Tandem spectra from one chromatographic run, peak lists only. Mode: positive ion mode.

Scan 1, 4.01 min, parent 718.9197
strong (>30%): 133.085 177.110 180.102 303.171
medium (5-30%): 221.140 239.150 261.141 283.173 371.229 375.211 710.919 716.380 717.302 717.351

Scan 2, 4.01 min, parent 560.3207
strong (>30%): 89.060 133.086 136.076 180.102 301.160 303.149 303.177 460.250 474.214 544.202 557.314 558.356 558.790
medium (5-30%): 558.267

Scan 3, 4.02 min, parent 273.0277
strong (>30%): 202.076 203.084 238.055
medium (5-30%): 120.083 159.052 239.056 240.050
weak (<5%): 119.082 128.041 157.098 158.976 204.089 229.074

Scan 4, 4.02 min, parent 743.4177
strong (>30%): 133.086 740.400 740.900 741.408
medium (5-30%): 89.061 177.108 331.181 437.236 592.738 622.026 645.012 692.207 732.405 741.876

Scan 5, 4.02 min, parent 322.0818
strong (>30%): 238.055
medium (5-30%): 202.079 203.085 239.056 240.051 273.022
weak (<5%): 204.089 237.042 241.054 275.021

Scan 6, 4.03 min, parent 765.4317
strong (>30%): 133.086 177.110 196.098 301.160 303.171 644.033 754.925 762.404 762.910
medium (5-30%): 165.097 221.140 305.155 400.177 763.302

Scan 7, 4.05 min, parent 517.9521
strong (>30%): 133.085 180.101 481.260 515.293 515.933 516.266
medium (5-30%): 89.048 89.061 129.102 199.144 239.141 303.182 382.155 475.306

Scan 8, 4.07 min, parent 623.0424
strong (>30%): 373.176 540.006
medium (5-30%): 393.970 413.973 415.972 455.988 464.220 465.225 475.995 477.991 496.242 541.010 558.017 589.301

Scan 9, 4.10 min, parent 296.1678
strong (>30%): 124.075 125.083 164.070
medium (5-30%): 79.055 96.080 110.061 126.090 136.076 211.124 212.126 225.138 283.142 285.161 286.161

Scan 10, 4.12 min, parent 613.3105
strong (>30%): 365.147
medium (5-30%): 202.084 321.164 325.152 343.165 366.151 367.158 490.230 491.233
weak (<5%): 180.102 298.153 313.152 446.243 489.223

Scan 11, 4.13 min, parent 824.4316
strong (>30%): 180.102 303.170 528.187
medium (5-30%): 89.060 213.114 263.148 287.147 376.187 403.098 534.291 646.224
weak (<5%): 415.224 463.227 657.273

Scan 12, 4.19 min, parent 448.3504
strong (>30%): 128.070 430.331 431.334
medium (5-30%): 161.132
weak (<5%): 100.076 129.073 140.107 255.210 273.218 432.333

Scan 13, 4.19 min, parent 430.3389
strong (>30%): 128.070
medium (5-30%): 100.074 130.080 131.086 140.109 147.118 161.133 162.141 178.081 180.100 188.077 226.086 274.214 281.142

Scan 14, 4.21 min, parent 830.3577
strong (>30%): 180.102 303.171
medium (5-30%): 181.104 304.173 391.096 403.096 528.180 529.179
weak (<5%): 124.076 305.174 404.099 530.185

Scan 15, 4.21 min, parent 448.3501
strong (>30%): 430.331 431.336
medium (5-30%): 110.070 128.071 161.132 404.292 432.341
weak (<5%): 100.072 129.073 147.118 156.077 180.107 255.211 273.222

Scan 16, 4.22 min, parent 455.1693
strong (>30%): 180.101
medium (5-30%): 81.069 124.075 133.104 166.087 303.172 320.083 382.207 441.039 443.055 447.059 452.295 453.300
weak (<5%): 453.163

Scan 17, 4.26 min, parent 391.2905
strong (>30%): 105.070 107.085 119.086 133.100 145.103 147.116 337.252 355.261
medium (5-30%): 159.116 173.132 175.148 213.163 247.168 338.256

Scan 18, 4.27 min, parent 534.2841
strong (>30%): 411.221 429.232 447.241 448.247 465.252 483.263
medium (5-30%): 393.210 412.227 430.233 449.249 466.257 484.264 493.246 511.262

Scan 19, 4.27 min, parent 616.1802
strong (>30%): 160.972 162.074 275.035 277.039 303.166 324.126 373.177 464.217 540.004
medium (5-30%): 158.976 159.118 217.139 393.983 589.298

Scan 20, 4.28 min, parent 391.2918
strong (>30%): 133.102 147.117 337.253 355.264
medium (5-30%): 93.069 105.069 107.085 145.101 159.117 161.133 199.150 213.164 319.240 356.266

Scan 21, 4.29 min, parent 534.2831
strong (>30%): 411.220 429.230 447.242 465.253 483.262
medium (5-30%): 393.212 412.227 430.234 448.247 466.252 484.266 493.248 511.261 512.261

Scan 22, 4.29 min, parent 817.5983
strong (>30%): 355.264 373.274 374.279
medium (5-30%): 177.116 227.100 287.218 333.743 337.257 338.257 356.273 391.283 429.226 694.355 709.018

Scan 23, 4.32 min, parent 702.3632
strong (>30%): 437.169 454.201 455.201 578.276 579.273 644.005
medium (5-30%): 86.098 180.102 239.137 277.124 453.185 577.260 580.270 631.145

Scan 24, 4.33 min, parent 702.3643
strong (>30%): 437.174 454.200 455.202 578.270
medium (5-30%): 159.078 180.102 303.165 428.245 505.246 577.269 579.278 580.304 644.014 700.311

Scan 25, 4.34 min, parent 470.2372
strong (>30%): 345.143
medium (5-30%): 109.102 110.071 154.938 166.087 173.137 179.102 180.101 213.163 227.142 231.143 250.167 251.173 346.148

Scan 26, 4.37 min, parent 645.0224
strong (>30%): 180.104 203.101 291.172 301.158 509.221 554.080 563.399 599.272 600.251 609.198 627.217 629.222 642.328 643.381

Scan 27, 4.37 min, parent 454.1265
strong (>30%): 129.069 158.976 160.973 275.039
medium (5-30%): 91.055 110.070 144.066 156.076 159.982 162.076 251.180 277.036 406.310 452.313

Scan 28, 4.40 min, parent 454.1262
strong (>30%): 129.070 158.976 160.973 452.315
medium (5-30%): 110.071 144.065 156.076 162.075 162.970 275.038 276.039 277.035 406.307 407.296

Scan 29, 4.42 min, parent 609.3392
strong (>30%): 180.102 303.170
medium (5-30%): 124.075 166.088 181.104 287.144 302.156 304.172 484.246
weak (<5%): 164.070 301.154 317.152 485.243 607.358

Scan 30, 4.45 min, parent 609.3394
strong (>30%): 180.102 303.171
medium (5-30%): 124.076 181.104 301.155 304.173 317.153 484.243
weak (<5%): 164.072 182.082 302.159 485.245

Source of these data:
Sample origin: Homo sapiens
Acquired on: maXis
Preparation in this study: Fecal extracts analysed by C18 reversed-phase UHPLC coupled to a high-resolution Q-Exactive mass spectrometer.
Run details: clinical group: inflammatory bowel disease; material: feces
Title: IBD Severity Part 2 Human Samples
